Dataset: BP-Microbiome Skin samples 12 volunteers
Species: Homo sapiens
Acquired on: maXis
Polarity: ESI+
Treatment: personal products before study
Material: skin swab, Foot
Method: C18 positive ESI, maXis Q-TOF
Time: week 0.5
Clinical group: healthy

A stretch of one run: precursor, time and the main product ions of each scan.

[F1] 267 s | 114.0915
114.092	100
113.706	28
114.362	14

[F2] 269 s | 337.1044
337.109	100
253.018	30
291.194	28
193.124	27
87.040	24
295.153	23
285.224	23
314.924	23
331.969	22
334.044	21
301.208	19
223.153	18
291.160	15
226.952	15
294.194	15
155.108	15
258.202	15
283.133	13

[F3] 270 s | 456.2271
456.228	100
181.122	58
99.052	56
324.095	51
109.106	50
115.109	49
179.870	49
317.115	46
163.079	45
324.199	44
249.147	43
366.159	43
249.093	42
101.068	41
359.257	41
95.084	39
298.012	39
323.194	39

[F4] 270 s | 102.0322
88.023	100
79.018	42
102.036	38
96.885	22
92.061	10

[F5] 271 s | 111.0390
88.023	100
97.028	21
79.018	17
101.045	15
99.011	13
111.038	11
99.894	6

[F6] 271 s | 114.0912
114.090	100
97.083	31

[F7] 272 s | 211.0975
149.056	100
193.124	49
151.109	43
175.092	41
193.157	41
195.229	40
157.100	34
195.124	28
149.097	23
193.088	20
133.095	20
196.158	15
151.972	14

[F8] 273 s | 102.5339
97.050	100
88.023	82
79.016	74
97.028	64
93.111	13

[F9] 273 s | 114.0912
114.091	100
95.976	15

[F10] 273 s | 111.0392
99.014	100
97.028	73
109.040	58
88.022	52
87.003	48
100.988	9

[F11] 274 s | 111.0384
77.996	100
108.021	87
74.975	76
87.003	71
111.040	66
97.036	38
74.926	25

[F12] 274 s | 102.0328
88.020	100
97.028	55
99.530	32
90.527	25
79.016	21
88.523	18
92.137	9

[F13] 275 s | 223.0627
207.033	100
107.050	85
223.062	73
159.986	70
95.090	62
183.102	52
214.950	39

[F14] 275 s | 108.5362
98.512	100
96.013	42

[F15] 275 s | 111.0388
99.011	100
102.032	81
74.980	67
97.030	63
88.021	57
109.034	55
96.007	51
100.860	39
99.861	13
90.948	9

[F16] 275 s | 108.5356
98.512	100
97.513	25
90.526	16
78.270	12

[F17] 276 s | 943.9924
943.991	100
254.126	54
297.202	52
189.125	50
941.982	50
140.065	47
212.100	46
159.120	44
283.079	43
325.108	43
462.204	43
255.096	42
582.218	41
344.155	40
703.258	40
898.642	40
222.064	38
311.178	38

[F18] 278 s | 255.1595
255.156	100
195.140	53
195.038	37
125.105	37
109.104	36
135.135	33
153.971	33
107.079	29
136.077	27
195.004	26
196.147	26
143.040	25
151.153	23
137.095	19
163.070	18
153.082	17
180.150	12

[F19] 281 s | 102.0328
79.018	100
95.029	94
88.021	82
85.029	69

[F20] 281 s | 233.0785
224.092	100
227.060	95
175.074	88
135.015	87
97.986	66

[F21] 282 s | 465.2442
465.243	100
133.063	46
245.141	46
429.186	43
305.074	32
407.198	32
385.168	30
285.080	27
273.151	27
419.170	27
328.115	26
257.155	25
429.256	24
441.074	24
227.123	22
429.370	21
263.170	20
134.063	19

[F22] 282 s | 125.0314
111.035	100

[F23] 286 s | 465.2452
140.067	100
463.252	79
149.027	69
246.165	59
232.126	56
378.672	55
149.060	55
383.231	55
368.120	50
297.192	47
348.153	47
107.083	45
465.249	44
233.151	43
399.051	43
429.243	43
365.279	42
463.115	42

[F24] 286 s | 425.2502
365.275	100
241.238	60
346.238	57
367.956	57
227.123	56
360.029	50
411.238	49
423.238	49
257.164	47
423.185	46
382.255	45
391.223	44
423.324	44
167.107	42
398.182	41
399.255	41
316.234	41
265.154	40

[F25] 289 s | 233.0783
233.079	100
153.092	47
215.128	45
187.959	41
231.125	40
199.109	39

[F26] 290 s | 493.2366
305.135	100
349.195	65
323.233	58
105.072	57
249.102	56
153.131	55
275.145	54
474.270	54
474.395	52
287.185	50
410.207	50
243.180	47
455.251	47
474.170	45
434.261	44
454.337	42
127.114	41
223.129	41

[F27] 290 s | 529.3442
529.350	100
243.090	16
527.341	14
105.070	13
124.082	13
205.043	13
323.093	12
127.076	12
354.880	12
469.489	12
218.074	11
219.141	11
247.226	11
197.120	11
243.183	11
491.296	10
295.166	10
207.127	10

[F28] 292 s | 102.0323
88.024	100
91.541	50
99.529	45
90.522	19

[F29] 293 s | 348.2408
189.112	100
97.101	76
313.199	57
333.219	55
171.107	46
125.094	42
189.142	41
141.851	37
99.048	35
229.068	34
140.065	33
181.085	33
145.097	33
169.117	33
314.195	33
195.096	31
331.154	30
190.111	29

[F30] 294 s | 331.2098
149.058	100
277.211	84
182.095	57
280.190	57
291.218	52
191.074	50
233.075	50
189.109	48
246.858	47
141.132	44
95.082	43
259.097	41
269.040	41
271.982	40
313.306	39
297.205	38
151.094	37
176.109	36

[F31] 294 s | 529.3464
529.348	100
89.058	43
306.173	39
439.155	35
478.331	35
111.071	29
247.067	29
373.137	29
454.238	29
282.899	28
507.506	27
367.255	26
513.291	26
489.284	26
189.998	25
321.045	25
159.117	25
177.126	24

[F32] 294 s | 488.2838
453.252	100
454.255	74
227.130	70
135.118	46
126.105	36
95.086	33
163.110	33
133.099	33
181.127	31
275.162	30
259.116	29
367.194	28
453.332	27
203.127	26
209.146	26
209.117	25
314.063	24
338.162	24

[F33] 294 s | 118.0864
118.086	100
76.190	15

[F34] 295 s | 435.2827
435.283	100
139.051	53
417.276	31
167.109	24
133.102	24
401.252	24
172.989	23
126.063	23
427.782	23
151.079	22
99.044	21
121.038	20
315.068	20
245.152	19
129.098	18
260.173	18
280.886	18
97.062	18

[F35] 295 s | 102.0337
99.530	100
88.023	85
97.027	55

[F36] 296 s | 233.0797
214.979	100
151.069	67
216.047	54
134.883	48
135.110	46
171.192	12

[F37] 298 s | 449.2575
447.232	100
211.120	48
337.103	47
322.083	46
307.140	44
385.230	44
189.065	41
259.093	40
371.185	39
121.038	35
177.084	33
383.177	32
313.099	31
402.952	31
447.276	29
430.277	28
338.883	27
389.209	27

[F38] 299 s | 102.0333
88.022	100
97.027	47
99.529	37
91.260	14

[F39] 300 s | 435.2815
435.288	100
121.040	39
139.048	35
140.069	29
140.048	24
365.961	23
173.096	22
368.284	22
139.076	22
273.253	21
400.256	21
433.255	20
417.280	19
433.277	19
392.302	18
314.113	18
430.232	18
227.060	17

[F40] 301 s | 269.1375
269.137	100
267.164	50
213.072	48
243.196	46
253.154	26
226.091	15

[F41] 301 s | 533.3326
429.276	100
278.174	92
495.312	89
531.348	88
104.107	85
301.143	79
221.135	77
307.162	77
351.209	76
507.493	76
263.157	75
325.159	73
123.048	72
478.245	71
485.949	69
80.947	68
373.234	68
325.116	65

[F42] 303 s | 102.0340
88.022	100
89.025	88
97.028	64
88.002	58
79.019	51

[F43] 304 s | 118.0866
118.086	100
95.031	17

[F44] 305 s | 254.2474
254.245	100
109.102	41
232.120	39
237.148	33
163.112	33
149.131	32
247.114	23
207.141	23
195.115	21

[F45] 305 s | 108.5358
98.511	100
97.512	79
90.945	27

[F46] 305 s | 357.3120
341.243	100
254.249	81
183.102	67
116.068	62
257.072	61
183.175	60
278.088	54
331.183	52
79.911	51
342.241	44
179.020	43
159.078	42
163.073	41
298.963	39
317.933	39
191.074	37
298.252	35
275.198	33

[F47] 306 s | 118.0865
118.089	100
96.015	50
101.058	36

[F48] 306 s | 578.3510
387.232	100
231.129	65
561.319	59
544.312	56
189.114	53
245.136	53
543.310	45
401.221	44
213.117	42
125.095	41
356.218	41
378.177	36
83.049	35
271.124	35
232.151	35
404.003	34
441.253	34
297.209	33

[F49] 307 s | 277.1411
277.137	100
90.977	46
151.116	43
179.089	43
140.060	38
117.071	37
233.127	37
135.119	36
133.064	36
169.117	34
253.095	32
107.969	30
204.092	30
80.949	29
258.978	28
205.101	27
238.890	27
266.095	26

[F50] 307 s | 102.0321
88.027	100
79.012	85
97.026	83
92.057	15

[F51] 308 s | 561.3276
544.315	100
227.129	80
559.323	76
420.209	61
525.306	58
125.096	54
189.101	54
355.209	51
487.295	50
165.090	49
179.103	47
151.116	46
231.119	46
213.112	45
157.086	44
288.912	43
529.281	43
531.501	43

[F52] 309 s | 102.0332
88.020	100
97.026	63
94.065	12

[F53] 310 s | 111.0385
102.032	100
97.026	93
105.887	70
74.973	50
107.866	46

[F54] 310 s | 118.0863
118.087	100
99.950	12

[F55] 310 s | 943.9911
943.993	100
942.142	24
803.183	18
342.108	17
180.107	16
875.546	16
527.330	16
292.829	15
367.244	15
925.757	15
635.292	15
294.130	14
259.164	14
381.149	14
883.487	14
296.189	14
614.347	13
323.001	13

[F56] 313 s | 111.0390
99.008	100
111.040	76
100.032	73
79.014	71
80.021	49
88.020	45
109.034	25

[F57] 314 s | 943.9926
943.993	100
799.373	27
533.309	27
285.117	25
286.074	24
589.344	23
497.427	23
253.075	23
247.202	22
395.252	22
361.234	21
825.722	21
518.090	20
787.451	20
837.290	20
872.700	20
743.456	19
923.145	19

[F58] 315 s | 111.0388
97.028	100
99.012	54
87.002	45
96.009	38

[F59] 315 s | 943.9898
943.992	100
858.686	41
102.066	41
414.220	39
168.041	36
483.292	35
725.815	35
182.087	32
461.209	32
161.105	31
313.166	31
830.488	31
349.233	31
583.087	30
717.458	29
233.076	28
487.312	28
266.937	27

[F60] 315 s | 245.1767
245.174	100
81.067	45
164.126	40
222.981	36
227.165	34
230.150	29
209.155	21
111.040	19

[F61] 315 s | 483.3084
277.184	100
354.877	99
232.936	96
481.245	84
81.070	81
311.220	78
296.059	75
432.280	72
129.114	71
291.982	66
365.189	66
173.130	65
481.278	65
324.285	63
227.162	60
251.159	59
439.222	59
450.281	59

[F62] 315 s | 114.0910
114.091	100
103.010	14

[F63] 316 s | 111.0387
99.012	100
102.028	51
97.026	49
96.007	47
111.038	47
100.115	20
88.024	19

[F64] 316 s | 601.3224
583.315	100
413.213	73
171.101	71
583.418	55
584.316	52
599.353	51
147.115	49
499.349	46
209.123	45
125.089	44
245.131	44
413.250	43
335.211	42
551.327	40
563.156	40
599.250	39
129.101	39
431.226	39

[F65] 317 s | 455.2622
455.259	100
453.183	73
114.058	54
140.062	53
171.116	53
245.156	53
239.124	51
249.093	51
199.163	46
113.060	45
303.123	45
267.093	44
186.095	44
285.184	42
337.216	42
381.191	42
217.107	40
109.100	38

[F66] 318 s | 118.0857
118.086	100
96.020	40

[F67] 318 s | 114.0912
114.090	100
79.384	19

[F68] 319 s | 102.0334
91.032	100
88.026	88
94.906	44
88.093	33

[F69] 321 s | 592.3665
293.209	100
559.345	70
511.131	69
227.141	61
472.229	57
283.160	55
330.215	53
173.098	50
264.193	50
245.137	48
247.083	48
188.069	47
554.149	47
365.246	46
400.248	46
349.281	45
456.869	45
235.162	44

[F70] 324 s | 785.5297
268.263	100
371.327	53
269.263	37
372.331	20
290.244	16
270.259	15
145.109	15
637.021	15
140.067	14
373.329	14
209.094	13
153.124	13
530.274	12
211.210	12
391.204	11
482.934	11
335.302	11
525.305	11

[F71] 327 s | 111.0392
99.532	100
97.030	61
90.526	55
99.012	52
98.514	48
96.005	41
97.662	40
108.538	40
99.367	10

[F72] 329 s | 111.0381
96.008	100
111.039	92
97.032	86
88.024	79
106.075	62
99.018	26

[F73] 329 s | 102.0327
99.531	100
97.028	67
100.032	56
88.028	14
88.639	9

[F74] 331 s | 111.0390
96.011	100
99.013	85
87.001	65
100.036	43
